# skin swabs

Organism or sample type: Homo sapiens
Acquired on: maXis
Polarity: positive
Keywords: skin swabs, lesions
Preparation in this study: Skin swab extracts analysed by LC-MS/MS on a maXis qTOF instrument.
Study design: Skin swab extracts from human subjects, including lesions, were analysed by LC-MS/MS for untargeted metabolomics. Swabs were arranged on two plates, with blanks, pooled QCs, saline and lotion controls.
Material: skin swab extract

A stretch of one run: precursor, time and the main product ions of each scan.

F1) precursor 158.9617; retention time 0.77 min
97.968=999
141.960=633
116.980=452
128.949=442
135.945=257
131.973=252
107.941=163
140.965=160
115.940=140
140.057=46

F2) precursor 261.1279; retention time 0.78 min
261.130=999
243.138=210
216.039=208
218.992=181
139.001=38
209.182=38

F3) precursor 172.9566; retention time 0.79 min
131.929=999
101.061=476
90.903=332
131.078=328
133.928=312
132.934=308
159.982=304
149.945=250
172.956=168
166.987=70

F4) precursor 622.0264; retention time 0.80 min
622.027=999
540.005=129
331.954=92
477.990=63
270.919=63
229.918=61
541.002=55
289.941=52
392.035=47
416.952=47
602.025=45
156.081=43
274.934=41
292.919=41
188.015=40
371.964=35
374.759=34
476.998=34

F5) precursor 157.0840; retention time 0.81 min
157.087=999
116.977=268
149.018=52

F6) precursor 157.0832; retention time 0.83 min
157.085=999
99.045=202
117.952=168
142.052=139

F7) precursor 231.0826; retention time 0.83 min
188.926=999
229.119=125

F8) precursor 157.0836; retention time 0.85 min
157.084=999
139.966=144

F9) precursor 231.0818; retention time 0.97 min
231.085=999
186.110=251
132.104=228
81.072=205
169.055=202
128.946=131
215.027=120
192.168=49
208.174=49
111.125=34
170.114=34
208.221=21

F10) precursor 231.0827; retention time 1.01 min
231.086=999
118.076=138
185.137=121
173.117=103
130.993=29
187.806=29

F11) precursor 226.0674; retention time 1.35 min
226.064=999
186.959=559
140.077=452
220.277=157
124.113=113
182.827=113

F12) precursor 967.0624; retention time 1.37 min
922.013=999
923.016=202
789.994=105
677.985=53

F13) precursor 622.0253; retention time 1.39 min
622.032=999
540.008=103
267.941=85
455.986=49
287.959=44
393.963=38
478.172=37
291.953=32
391.996=32
558.026=30
224.919=30
269.936=30
476.004=28
309.965=26
370.954=25
227.960=25
542.900=25
281.998=24

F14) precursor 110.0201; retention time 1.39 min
87.007=999
89.507=459
90.941=455
98.516=279
94.445=85
102.835=62
110.022=52

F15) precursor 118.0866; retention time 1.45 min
118.089=999
118.058=154

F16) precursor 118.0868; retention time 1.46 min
118.088=999
91.055=176

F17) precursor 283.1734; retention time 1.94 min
133.087=999
134.094=513
195.125=508
89.063=368
266.155=227
130.082=209
134.825=132
99.095=95

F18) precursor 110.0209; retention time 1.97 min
89.508=999
110.020=402
98.514=246
90.525=190
99.513=167

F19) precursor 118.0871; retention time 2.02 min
118.087=999
110.351=48

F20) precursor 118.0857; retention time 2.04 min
118.088=999
100.079=117
91.177=19

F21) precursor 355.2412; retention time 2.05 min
310.189=999
248.146=478
204.125=313
292.176=242
311.184=242
239.147=228
116.071=203
205.124=201
117.077=185
265.128=174
160.093=134
308.200=134
133.089=133
307.146=129
161.100=124
231.210=121
340.196=105
336.065=102

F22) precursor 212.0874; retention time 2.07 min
154.967=999
144.002=859
195.984=774
151.082=752
125.987=645
193.090=623
195.194=419

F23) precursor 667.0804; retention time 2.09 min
622.031=999
540.005=120
393.971=102
623.027=86
520.098=80
115.040=76
623.071=75
426.671=71
520.777=70
541.998=55
141.091=52
287.887=52
477.986=52
482.836=52
622.237=52
255.016=50
391.995=49
289.948=49

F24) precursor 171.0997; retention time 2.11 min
171.099=999
110.073=100
151.027=66

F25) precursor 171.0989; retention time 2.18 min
171.101=999
129.982=107

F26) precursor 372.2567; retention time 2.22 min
372.258=999
327.204=770
160.098=268
354.216=152
328.206=131
355.225=92
177.115=76
370.202=59
192.097=41
116.076=40
206.132=36
134.094=35
328.029=34
132.102=32
133.086=32
238.156=32

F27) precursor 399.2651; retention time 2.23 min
354.212=999
355.220=279
248.148=139
204.125=137
160.096=132
292.170=100
356.212=90
336.201=80
116.069=70
326.219=64
221.154=46
389.075=41

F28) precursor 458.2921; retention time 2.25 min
458.296=999
264.180=140
308.213=97
220.152=93
352.234=38
176.127=33
385.211=32
142.055=29
132.101=26
366.196=23
265.180=22
413.250=21
371.176=20
456.493=20
314.135=18
412.236=17
212.152=16
455.133=11

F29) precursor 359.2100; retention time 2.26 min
341.185=999
295.180=188
235.122=121
323.184=111
177.120=103
103.040=102
207.120=91
283.172=80
357.219=80
191.096=75
294.199=75
324.179=74
279.136=72
253.129=66
176.100=65
340.194=65
132.107=63
221.125=63

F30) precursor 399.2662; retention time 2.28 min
204.126=999
354.215=507
384.234=507
160.102=505
248.148=350
380.238=230
87.055=225
116.063=216
133.108=187
382.169=165
293.192=158
239.050=156
205.101=149
292.167=147
336.203=140
292.187=135
197.131=129
340.908=122

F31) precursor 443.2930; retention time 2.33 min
398.242=999
399.240=706
292.180=166
370.244=129
380.232=129
426.228=129
248.149=127
398.193=122
116.070=114
361.198=108
441.217=108
123.045=99
303.140=96
234.113=89
170.058=87
400.242=87
443.291=85
145.083=84

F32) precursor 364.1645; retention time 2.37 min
364.167=999
305.163=514
362.188=148
155.068=102
299.207=96
254.142=86
186.123=82
286.823=70
187.057=69
237.844=66
306.158=53
331.373=50
320.201=28
307.892=26

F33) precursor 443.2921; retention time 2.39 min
398.237=999
399.240=200
248.151=198
204.123=149
160.098=114
292.182=106
380.229=103
116.073=100
336.201=83
220.155=72
370.241=51
293.179=42

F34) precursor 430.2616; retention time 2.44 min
430.265=999
385.204=322
412.258=243
174.115=239
394.250=193
428.247=184
218.140=162
350.229=107
306.185=84
386.216=77
103.043=71
371.250=69
412.218=68
228.122=64
226.110=63
351.221=63
395.209=59
175.116=58

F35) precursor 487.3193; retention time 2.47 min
442.266=999
204.120=235
248.148=231
292.174=171
337.206=155
443.272=143
336.201=83
470.250=75
248.181=74
221.157=64
160.103=61
205.130=58
133.084=57
450.238=53
337.975=53
116.073=52
308.083=52
219.035=51

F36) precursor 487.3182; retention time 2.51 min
442.267=999
248.148=281
204.123=253
292.175=250
336.203=216
443.266=146
424.251=143
414.267=84
160.094=75
220.156=59
472.275=57
249.150=49
444.264=48
380.226=47

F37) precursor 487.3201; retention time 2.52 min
442.263=999
248.151=279
443.269=178
292.174=105
444.268=85
336.204=80
472.271=71
204.122=70
414.259=49
249.151=44

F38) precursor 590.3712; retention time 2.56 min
590.376=999
220.158=102
352.234=84
308.207=66
209.124=50
178.121=44
203.115=43
396.260=43
352.803=42
201.125=41
109.062=39
368.002=33
424.892=32
532.326=32
562.067=31
509.249=31
587.317=31
246.170=30

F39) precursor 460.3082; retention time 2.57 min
460.313=999
415.255=269
416.255=90
133.088=50
442.267=49
177.109=27
89.060=24
417.259=19
221.136=16
265.162=12
371.227=11
402.448=11
182.993=11
282.188=11
308.205=11
134.088=11

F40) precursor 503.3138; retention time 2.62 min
486.290=999
487.296=265
248.150=196
292.178=176
380.228=163
336.203=158
458.298=129
204.123=107
468.276=65
160.098=62
337.205=52
488.295=42
249.152=42
293.180=41

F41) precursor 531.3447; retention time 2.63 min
486.289=999
292.175=353
487.297=243
248.150=217
336.200=151
204.122=107
458.302=100
488.297=83
516.302=75
468.277=67
293.178=59
337.205=50
160.101=42

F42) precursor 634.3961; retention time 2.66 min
195.107=999
204.095=956
321.782=934
351.207=923
419.235=923
264.181=901
518.316=901
313.199=815
539.069=793
586.173=793
331.038=738
536.171=717
630.657=717
428.892=706
552.330=706
579.949=695
632.197=695
306.192=619

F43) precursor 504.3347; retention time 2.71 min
504.336=999
459.282=316
486.289=76
133.087=68
177.111=42
460.288=36
248.149=26
487.296=21
265.173=19
90.063=15
221.140=14
222.148=14
134.089=13

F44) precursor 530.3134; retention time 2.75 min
530.315=999
337.120=324
380.238=287
336.207=271
337.216=260
274.161=251
445.717=234
220.151=229
204.120=223
323.112=218
487.295=209
287.143=206
170.089=195
308.197=195
339.191=184
497.107=173
381.243=159
520.308=159

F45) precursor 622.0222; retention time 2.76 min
622.029=999
574.352=176
248.149=65
540.007=50
575.348=44
227.924=41
99.082=35
225.925=33
228.913=30
373.967=30
620.089=30
290.925=29
455.991=29
311.950=26
247.927=25
476.016=24
254.922=24
167.053=23

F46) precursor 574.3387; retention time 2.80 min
574.344=999
248.150=384
380.230=341
336.202=317
292.178=204
424.257=164
546.346=125
264.178=81
204.128=81
530.322=75
381.239=70
337.210=66
308.210=66
160.094=58
547.347=52
221.161=50
425.253=48
424.219=38

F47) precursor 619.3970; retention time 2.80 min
574.341=999
575.346=191
336.202=180
424.257=149
248.151=145
546.353=139
380.225=130
292.173=110
204.123=86
619.399=67
576.351=63

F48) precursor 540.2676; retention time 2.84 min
481.266=999
228.121=366
379.153=340
482.254=297
479.159=293
503.055=286
336.193=275
510.004=264
477.304=246
498.514=246
173.130=243
240.128=243
358.178=239
473.307=239
515.887=239
337.110=232
493.406=228
160.055=224

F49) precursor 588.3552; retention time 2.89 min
585.289=999
394.247=975
588.347=859
133.084=649
306.189=525
350.219=509
441.268=394
574.342=346
395.234=338
350.147=334
352.225=334
544.306=307
394.194=295
264.169=290
269.050=279
368.188=279
313.214=255
424.257=255

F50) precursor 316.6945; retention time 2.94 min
306.194=999
315.157=836
133.090=562
262.163=526
307.168=493
87.050=333
315.091=290
297.065=229
271.135=219
210.114=214
309.188=206
259.114=193
189.007=188
210.146=183
233.074=183
156.101=158
177.100=150
209.110=130

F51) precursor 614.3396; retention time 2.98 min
614.341=999
323.159=87
452.143=75
260.054=74
228.130=69
488.278=69
612.270=67
582.338=57
497.236=54
612.326=50
331.860=49
599.350=44
89.059=43
583.233=43
360.191=42
539.733=42
486.291=36
545.951=36

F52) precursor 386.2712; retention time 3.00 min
369.248=999
370.250=238
191.130=210
133.087=199
386.274=198
147.103=181
103.076=164
361.659=136
101.060=131
384.251=119
227.178=116
202.140=111
207.101=104
380.232=103
278.085=90
321.095=87
367.066=84
117.090=82

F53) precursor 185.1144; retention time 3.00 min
185.115=999
113.969=182
163.938=166
182.984=166
115.967=156
166.962=142
167.055=114
97.969=84
163.112=50

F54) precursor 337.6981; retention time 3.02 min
329.188=999
133.086=645
233.070=596
89.061=498
166.092=435
295.211=370
157.082=363
232.126=357
329.704=344
178.129=341
177.115=337
144.074=321
218.139=321
221.127=321
233.135=314
184.002=311
122.065=295
265.163=275

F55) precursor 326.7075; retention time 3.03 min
133.088=999
177.113=486
89.061=378
221.136=343
318.198=339
175.103=280
177.137=196
188.099=190
268.268=178
131.071=161
265.173=161
107.085=157
267.274=137
243.845=133
222.151=118
325.174=118
243.149=114
208.010=100

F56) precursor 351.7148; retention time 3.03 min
177.113=999
133.087=831
335.138=789
288.189=573
338.943=559
308.231=503
89.059=489
322.044=482
114.091=447
221.138=419
159.091=412
290.085=398
288.057=349
299.132=342
210.070=307
221.107=293

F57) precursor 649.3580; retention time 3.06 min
133.085=999
649.366=844
103.039=517
353.229=385
602.382=282
630.380=248
406.093=237
89.060=212
635.390=203
175.096=182
221.158=175
440.226=162
284.142=157
131.069=155
627.429=152
221.143=150
631.335=150
397.241=148

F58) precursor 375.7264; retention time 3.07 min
292.172=999
350.216=801
336.201=744
306.188=514
235.145=481
300.677=440
191.057=411
89.059=407
186.126=403
336.264=382
258.131=374
225.079=341
374.206=337
240.155=325
200.121=308
122.034=300
328.141=275
248.152=263

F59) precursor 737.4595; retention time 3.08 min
720.444=999
438.271=887
483.288=480
262.163=352
527.341=298
395.243=242
634.013=219
678.451=217
318.006=210
406.154=207
394.244=198
436.090=198
570.362=196
350.218=193
133.079=184
440.190=163
298.152=161
396.273=161

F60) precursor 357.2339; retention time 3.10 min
133.088=999
340.212=609
134.095=551
132.124=508
177.109=508
89.062=494
277.105=398
262.815=330
351.212=315
103.076=294
165.080=283
254.138=276
341.700=269
161.115=265
221.140=265
259.135=261
339.134=226
291.947=215

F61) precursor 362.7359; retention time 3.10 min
361.213=999
133.089=771
89.061=691
347.202=598
265.166=589
177.120=375
221.142=366
343.158=348
147.074=339
355.727=339
294.191=326
342.211=312
309.176=277
219.129=263
340.162=245
324.999=236
361.182=232
347.232=214

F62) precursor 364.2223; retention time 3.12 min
133.089=999
89.061=804
177.116=784
362.224=577
90.064=314
245.072=309
199.130=249
221.135=249
111.073=227
87.048=211
170.078=191
193.116=163
103.044=161
103.079=161
341.183=153
291.089=151
309.184=147
87.010=137

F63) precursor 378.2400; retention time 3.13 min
89.064=999
362.216=979
177.114=951
371.236=673
370.738=628
317.702=588
362.740=471
105.058=459
171.099=451
177.192=387
260.856=375
365.149=367
376.161=362
283.184=330
155.098=322
97.065=314
133.084=314
176.099=310

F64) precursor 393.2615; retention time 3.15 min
177.113=999
133.083=785
265.160=434
391.203=424
283.186=420
167.044=351
309.185=351
187.992=344
287.156=331
221.132=303
134.091=296
135.107=289
290.913=289
391.251=279
87.046=276
132.074=265
343.973=262
131.068=258

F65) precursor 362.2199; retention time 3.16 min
89.061=999
133.086=876
177.113=694
155.101=417
221.138=362
193.049=359
207.076=212
356.153=199
250.145=194
199.129=167
188.123=162
195.135=157
238.074=154
267.168=146
225.105=144
347.316=144
227.134=128
242.234=108

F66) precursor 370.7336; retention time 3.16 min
133.087=999
103.040=345
177.111=302
221.138=223
362.229=170
199.130=155
219.121=155
175.098=152
299.104=152
117.094=133
100.078=127
243.149=119
318.193=118
328.223=114
95.051=101
87.037=96
228.119=96
265.164=96

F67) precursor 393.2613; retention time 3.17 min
391.191=999
133.087=458
103.042=407
391.696=310
89.059=247
87.040=206
329.182=193
319.143=186
265.059=178
139.061=175
221.023=175
177.106=173
287.046=170
333.120=170
253.141=168
276.869=165
355.157=163
225.061=155

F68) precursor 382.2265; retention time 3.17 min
331.171=999
335.159=849
142.040=811
177.110=811
373.214=796
87.042=789
131.027=774
319.150=751
189.104=729
133.086=721
132.014=699
166.095=691
210.127=691
307.181=668
298.173=661
217.115=623
102.067=616
135.098=616

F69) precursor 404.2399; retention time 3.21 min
177.113=999
133.086=972
395.229=870
89.062=658
395.729=454
237.072=414
90.065=403
218.102=309
188.102=271
254.137=263
377.206=258
119.067=247
276.157=242
131.068=239
289.166=239
393.260=231
80.946=228
157.092=223

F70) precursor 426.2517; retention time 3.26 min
133.087=999
89.062=959
417.236=843
177.112=539
417.742=480
383.262=441
188.102=378
395.231=358
166.093=326
243.151=264
221.142=262
199.130=254
406.747=254
179.122=240
217.115=232
117.090=212
178.125=202
175.100=178

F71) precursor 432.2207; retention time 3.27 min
228.118=999
147.068=770
134.089=544
432.217=500
429.278=420
177.114=413
233.066=409
133.089=395
229.126=389
282.169=347
217.107=337
89.060=312
381.117=312
419.997=312
226.113=298
400.244=295
224.152=288
245.154=274

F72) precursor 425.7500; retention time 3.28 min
133.086=999
417.739=615
417.237=430
407.253=386
331.188=336
177.109=256
187.114=215
254.135=206
195.094=200
397.748=198
298.068=190
87.061=188
239.144=183
155.071=160
314.202=158
244.995=156
417.201=138
357.200=131

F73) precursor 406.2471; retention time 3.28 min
406.246=999
193.052=771
133.087=620
89.056=563
103.037=440
399.742=355
328.060=338
284.178=298
194.057=285
308.200=285
226.078=273
358.094=261
131.069=245
134.086=241
149.025=241
283.172=241
344.908=216
361.121=167

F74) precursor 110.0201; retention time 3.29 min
98.514=999
110.021=692
89.505=331
99.014=301
86.505=286
88.508=229
